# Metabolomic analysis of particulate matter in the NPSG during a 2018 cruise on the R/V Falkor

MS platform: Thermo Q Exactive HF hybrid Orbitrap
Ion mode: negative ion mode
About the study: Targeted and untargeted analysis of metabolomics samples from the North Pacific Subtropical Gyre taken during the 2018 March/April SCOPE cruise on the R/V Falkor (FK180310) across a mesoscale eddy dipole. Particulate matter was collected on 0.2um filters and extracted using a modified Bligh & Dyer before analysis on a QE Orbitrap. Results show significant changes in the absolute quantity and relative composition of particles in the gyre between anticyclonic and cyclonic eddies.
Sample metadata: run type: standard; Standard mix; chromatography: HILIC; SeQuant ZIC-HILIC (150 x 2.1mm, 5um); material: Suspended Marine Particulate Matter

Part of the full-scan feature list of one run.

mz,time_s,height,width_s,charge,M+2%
119.024,890,2.6e5,3,-,-
108.019,890,2.5e5,5,-,-
96.056,890,1.8e5,9,-,-
123.019,890,1.5e5,24,-,-
164.082,890,1.3e5,6,-,-
230.105,890,1.1e5,6,-,-
161.893,890,1.1e5,21,-,-
129.018,890,1.0e5,4,-,-
61.027,891,2.3e5,17,-,-
159.893,891,1.7e5,43,-,-
162.893,891,2.9e5,36,-,-
105.959,892,9.8e4,19,-,-
216.089,893,2.2e5,13,-,-
60.967,893,2.2e5,10,-,-
174.067,893,1.4e5,12,-,-
158.035,893,1.3e5,9,-,-
224.878,893,1.0e5,17,-,-
227.282,894,1.8e5,21,-,-
108.056,894,1.4e5,18,-,-
60.975,894,1.2e5,13,-,-
130.040,895,7.6e5,8,-,-
171.067,895,6.6e5,5,1,-
162.067,895,4.4e5,8,-,-
186.078,895,3.7e5,14,-,-
187.062,895,3.3e5,12,-,-
144.056,895,3.2e5,7,-,-
133.040,895,2.9e5,15,-,-
116.024,895,2.8e5,16,-,-
146.035,895,2.8e5,7,-,-
202.073,895,2.7e5,7,-,-
161.046,895,2.7e5,7,-,-
201.078,895,2.6e5,11,-,-
190.073,895,2.6e5,6,-,-
164.046,895,2.2e5,13,-,-
172.062,895,2.1e5,31,-,-
228.089,895,1.8e5,13,-,-
89.013,895,1.6e5,17,-,-
196.063,895,1.5e5,14,-,-
188.057,895,1.5e5,16,-,-
115.029,895,1.5e5,9,-,-
120.019,895,1.4e5,9,-,-
184.062,895,1.2e5,17,-,-
183.067,895,1.2e5,37,-,-
178.062,895,1.2e5,9,-,-
158.892,896,1.2e5,29,-,-
92.049,896,9.9e4,12,-,-
114.935,897,2.7e5,37,-,-
61.027,897,2.6e5,22,-,-
122.035,898,7.5e5,7,-,-
66.009,898,5.7e5,5,-,-
61.017,898,2.9e5,10,-,-
156.000,898,2.5e5,142,-,-
210.078,898,1.9e5,12,-,-
215.093,898,1.1e5,17,-,-
160.062,898,1.1e5,5,-,-
214.081,899,1.7e5,27,-,-
85.028,900,1.2e5,14,-,-
164.895,900,1.2e5,27,-,-
60.957,901,2.7e5,18,-,-
240.871,901,4.4e5,41,-,-
234.872,901,3.1e5,36,-,-
238.870,901,3.0e5,38,-,-
259.119,901,1.2e5,30,-,-
60.869,903,5.2e5,8,-,-
61.009,903,1.5e5,40,-,-
310.898,903,1.5e5,5,-,-
108.019,904,3.3e5,14,-,-
65.013,905,7.6e5,5,-,-
138.066,905,3.1e5,5,-,-
172.062,905,1.5e5,15,-,-
140.046,905,1.4e5,16,-,-
100.039,905,1.1e5,23,-,-
94.004,905,1.1e5,4,-,-
156.894,908,1.8e5,35,-,-
239.871,909,2.1e5,39,-,-
60.016,909,1.6e5,55,-,-
96.008,910,1.3e5,35,-,-
61.002,911,3.7e5,18,-,-
60.957,911,2.5e5,10,-,-
143.071,912,1.0e5,26,-,-
148.961,913,6.4e5,59,-,-
66.009,913,5.5e5,14,-,-
152.046,913,1.9e5,11,-,-
114.019,913,1.7e5,6,-,-
138.030,913,1.6e5,6,-,-
190.073,913,1.4e5,16,-,-
135.970,913,1.4e5,136,-,-
210.078,913,1.2e5,12,-,-
67.029,913,1.1e5,10,-,-
89.013,913,1.0e5,8,-,-
140.965,914,3.7e5,160,-,-
114.935,914,3.5e5,19,-,-
150.959,914,1.2e5,49,-,-
61.017,915,4.0e5,6,-,-
60.947,915,1.8e5,14,-,-
311.897,915,1.1e5,36,-,-
225.089,916,1.1e5,5,-,-
149.994,917,1.5e5,49,-,-
60.979,917,1.0e5,15,-,-
61.027,918,2.8e5,54,-,-
139.937,918,2.2e5,26,-,-
224.878,918,1.4e5,30,-,-
228.089,918,1.2e5,6,-,-
310.898,920,1.1e5,11,-,-
174.941,921,1.4e5,42,-,-
116.933,922,1.8e5,21,-,-
61.004,922,1.4e5,11,-,-
61.017,923,2.9e5,11,-,-
123.901,926,1.1e5,12,-,-
136.948,927,1.5e5,66,-,-
140.982,927,1.2e5,11,-,-
114.935,928,3.0e5,16,-,-
108.019,929,7.8e5,4,-,-
121.051,929,7.4e5,16,-,-
130.040,929,7.2e5,14,-,-
121.040,929,7.0e5,4,-,-
175.062,929,7.0e5,5,-,-
159.067,929,7.0e5,7,-,-
125.035,929,6.8e5,4,-,-
133.051,929,6.7e5,6,-,-
111.055,929,6.7e5,4,-,-
97.040,929,6.6e5,5,-,-
157.051,929,6.6e5,5,-,-
162.067,929,6.3e5,4,-,-
171.067,929,6.3e5,9,-,-
149.046,929,6.3e5,4,-,-
118.040,929,6.3e5,16,-,-
86.024,929,6.0e5,9,-,-
93.008,929,5.9e5,11,-,-
98.024,929,5.9e5,4,-,-
186.078,929,5.5e5,8,-,-
177.078,929,5.2e5,4,-,-
152.046,929,5.0e5,5,-,-
137.035,929,4.9e5,4,-,-
138.066,929,4.8e5,7,-,-
189.078,929,4.8e5,5,-,-
111.019,929,4.8e5,5,-,-
147.067,929,4.6e5,8,-,-
99.019,929,4.4e5,7,-,-
161.046,929,4.1e5,5,-,-
172.062,929,4.1e5,5,-,-
94.004,929,4.1e5,8,-,-
202.073,929,4.0e5,5,-,-
138.030,929,3.9e5,9,-,-
114.019,929,3.7e5,6,-,-
134.071,929,3.7e5,8,-,-
74.024,929,3.6e5,7,-,-
160.051,929,3.6e5,10,-,-
173.046,929,3.5e5,5,-,-
140.046,929,3.5e5,4,-,-
69.008,929,3.4e5,12,-,-
113.035,929,3.4e5,5,-,-
187.062,929,3.3e5,14,-,-
116.024,929,3.2e5,5,-,-
150.030,929,3.1e5,13,-,-
190.073,929,3.0e5,6,-,-
146.035,929,3.0e5,9,-,-
96.056,929,2.9e5,10,-,-
139.050,929,2.8e5,5,-,-
164.046,929,2.8e5,13,-,-
96.008,929,2.8e5,8,-,-
146.072,929,2.8e5,5,-,-
120.019,929,2.7e5,8,-,-
135.055,929,2.7e5,5,-,-
205.072,929,2.7e5,7,-,-
123.019,929,2.7e5,8,-,-
165.077,929,2.6e5,6,-,-
173.083,929,2.6e5,14,-,-
133.040,929,2.5e5,6,-,-
184.062,929,2.2e5,11,-,-
104.024,929,2.2e5,6,-,-
178.062,929,2.2e5,7,-,-
147.030,929,2.0e5,9,-,-
191.057,929,2.0e5,12,-,-
108.056,929,2.0e5,17,-,-
188.057,929,1.9e5,7,-,-
174.067,929,1.9e5,18,-,-
94.029,929,1.9e5,12,-,-
100.039,929,1.9e5,12,-,-
161.082,929,1.8e5,7,-,-
201.078,929,1.8e5,8,-,-
164.082,929,1.8e5,16,-,-
185.082,929,1.7e5,14,-,-
135.067,929,1.7e5,11,-,-
200.094,929,1.6e5,12,-,-
191.093,929,1.6e5,26,-,-
210.078,929,1.5e5,6,-,-
311.399,929,1.3e5,22,-,-
85.028,929,1.3e5,19,-,-
229.084,929,1.3e5,10,-,-
227.275,929,1.2e5,8,-,-
219.088,929,1.0e5,5,-,-
60.974,931,1.6e5,34,-,-
105.959,932,1.6e5,22,-,-
239.106,933,1.1e5,7,-,-
61.017,934,4.5e5,10,-,-
89.013,935,1.7e5,22,-,-
213.088,935,1.0e5,10,-,-
312.398,936,1.1e5,20,-,-
135.982,939,1.3e5,56,-,-
